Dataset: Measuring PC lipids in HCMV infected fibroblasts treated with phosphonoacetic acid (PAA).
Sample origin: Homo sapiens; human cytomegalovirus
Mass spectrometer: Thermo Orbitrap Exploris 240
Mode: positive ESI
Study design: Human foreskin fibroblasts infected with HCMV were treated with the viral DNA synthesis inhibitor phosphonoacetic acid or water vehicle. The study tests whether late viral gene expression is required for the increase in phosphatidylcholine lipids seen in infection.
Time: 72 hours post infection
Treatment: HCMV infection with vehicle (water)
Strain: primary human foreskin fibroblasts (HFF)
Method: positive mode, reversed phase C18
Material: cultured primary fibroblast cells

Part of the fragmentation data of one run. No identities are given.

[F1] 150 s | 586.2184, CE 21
HIGH: 203.0865. MID: 67.9391 / 73.9143 / 87.0442 / 186.7742 / 235.1790 / 359.8719 / 405.1185 / 583.3651.

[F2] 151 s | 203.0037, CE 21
HIGH: 203.0036. MID: 161.0963 / 184.9934 / 188.9880. LOW: 61.9170 / 104.0992 / 136.9279 / 184.1693.

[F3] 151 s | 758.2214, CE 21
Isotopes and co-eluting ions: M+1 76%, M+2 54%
HIGH: 758.2210. MID: 203.0854 / 299.0617 / 355.0693 / 359.0279 / 415.0370 / 429.0886. LOW: 98.0501 / 108.1153 / 136.9752 / 149.0448 / 167.0556 / 221.0842 / 225.0432 / 234.9527 / 239.0950 / 281.0515 / 295.1025 / 313.9396 / 341.0183 / 437.8378 / 481.5613 / 485.4359 / 503.1056 / 513.7946 / 566.9015.

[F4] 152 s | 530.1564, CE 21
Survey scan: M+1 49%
HIGH: 56.8919 / 138.8428 / 261.2827 / 301.2526 / 322.2731 / 432.7675 / 438.7728 / 445.9568 / 456.2478 / 490.2678.

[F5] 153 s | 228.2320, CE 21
HIGH: 228.2326. LOW: 159.1902 / 174.0231 / 175.1490 / 180.9544 / 209.1229.

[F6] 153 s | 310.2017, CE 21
HIGH: 80.9479 / 207.1855. MID: 90.9128 / 195.2189 / 234.2079.

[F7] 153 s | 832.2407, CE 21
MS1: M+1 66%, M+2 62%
HIGH: 355.0696 / 832.2399. MID: 221.0845 / 239.0945 / 299.0622 / 429.0873. LOW: 88.8837 / 149.0446 / 281.0516 / 285.0094 / 312.1076 / 341.0196 / 359.0281 / 415.0350 / 558.4993 / 663.1970 / 706.2354 / 767.0652.

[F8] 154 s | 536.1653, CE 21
HIGH: 281.0522 / 299.0621 / 536.1646. MID: 145.9799 / 275.8351.

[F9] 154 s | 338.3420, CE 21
HIGH: 202.0778 / 338.3419. MID: 203.0842. LOW: 106.9246 / 114.9138 / 187.8640 / 202.9956 / 262.8824.

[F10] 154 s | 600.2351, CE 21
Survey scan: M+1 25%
HIGH: 221.0452 / 246.2049 / 285.9891 / 291.1511 / 366.3518 / 442.0686 / 462.0884 / 538.1778.

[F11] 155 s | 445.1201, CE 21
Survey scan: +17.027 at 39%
HIGH: 359.0288 / 429.0880 / 445.1193. MID: 80.9478 / 82.0280 / 341.0173 / 439.8943.

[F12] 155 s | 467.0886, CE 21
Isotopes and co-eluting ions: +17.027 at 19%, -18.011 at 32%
HIGH: 393.0147. MID: 54.9524 / 71.0790 / 84.8928 / 161.1358 / 217.0903 / 319.0556 / 373.0122 / 378.9996 / 398.2092 / 399.9946 / 411.0261.

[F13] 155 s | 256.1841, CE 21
HIGH: 256.1841. MID: 194.0096. LOW: 80.9479 / 82.9452 / 88.0755.

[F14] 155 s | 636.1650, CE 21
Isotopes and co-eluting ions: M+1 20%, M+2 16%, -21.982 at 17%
HIGH: 309.0469 / 312.1747 / 328.6901 / 455.7198 / 470.9915.

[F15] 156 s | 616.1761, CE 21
HIGH: 616.1763. MID: 117.0911 / 203.0851. LOW: 81.9621 / 164.9500 / 175.1337 / 382.2335 / 491.2596 / 524.0047 / 539.7618 / 599.4376.

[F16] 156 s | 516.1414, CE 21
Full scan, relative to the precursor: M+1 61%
HIGH: 82.0469 / 86.8800 / 102.1280 / 269.8477 / 279.8525.

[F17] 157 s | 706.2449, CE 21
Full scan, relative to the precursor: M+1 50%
HIGH: 84.9808 / 101.7368 / 128.6614 / 140.8602 / 192.5363 / 409.3364.

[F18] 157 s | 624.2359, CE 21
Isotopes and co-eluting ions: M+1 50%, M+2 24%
HIGH: 203.0860. MID: 221.0849 / 225.0429 / 377.7077 / 380.7595 / 624.2344.

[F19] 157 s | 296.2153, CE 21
HIGH: 296.2155. MID: 125.1073 / 203.0855 / 207.1855. LOW: 82.0001.

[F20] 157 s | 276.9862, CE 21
HIGH: 203.0850 / 276.9865. MID: 75.0703 / 76.9528 / 221.1162 / 235.1692 / 262.9702.

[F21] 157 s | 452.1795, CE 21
HIGH: 203.0859. MID: 179.1469 / 393.2236.

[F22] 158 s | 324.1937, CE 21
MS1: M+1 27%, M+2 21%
HIGH: 203.0862. MID: 90.8607 / 239.2678 / 285.9211 / 318.9689.

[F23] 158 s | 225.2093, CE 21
HIGH: 102.1276. MID: 57.9343 / 100.1120 / 205.2475.

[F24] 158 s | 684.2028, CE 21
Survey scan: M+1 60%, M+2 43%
HIGH: 684.2023. MID: 221.0845 / 341.0179 / 355.0701 / 359.0288 / 429.0881. LOW: 73.0469 / 88.9827 / 91.9936 / 149.0450 / 225.0429 / 239.0952 / 281.0511 / 285.0098 / 299.0609 / 390.3355 / 403.0078 / 628.9886.

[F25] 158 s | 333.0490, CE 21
HIGH: 333.0487. MID: 202.0899 / 275.0061 / 291.0010 / 305.0175. LOW: 159.9333 / 246.8445 / 271.2213 / 297.2620.

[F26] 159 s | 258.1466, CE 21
HIGH: 174.8730 / 217.2496 / 234.1537.

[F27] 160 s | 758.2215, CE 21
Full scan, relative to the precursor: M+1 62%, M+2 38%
HIGH: 758.2214. MID: 202.0776 / 281.0513 / 299.0618 / 355.0699 / 359.0286 / 415.0370 / 429.0891 / 503.1066. LOW: 114.0476 / 149.0448 / 154.9309 / 167.0550 / 203.0845 / 221.0847 / 225.0428 / 239.0949 / 245.8977 / 285.0093 / 295.1025 / 341.0176 / 344.9760.

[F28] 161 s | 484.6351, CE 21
HIGH: 80.9478 / 130.9157 / 203.0852 / 382.3757 / 410.9878. MID: 270.1038.

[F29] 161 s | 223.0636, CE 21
HIGH: 202.0780 / 223.0636. MID: 149.0233 / 164.9207 / 203.0833. LOW: 105.9740.

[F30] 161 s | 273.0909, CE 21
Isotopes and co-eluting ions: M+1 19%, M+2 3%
HIGH: 273.0913. LOW: 273.1669 / 273.1859 / 273.2211.
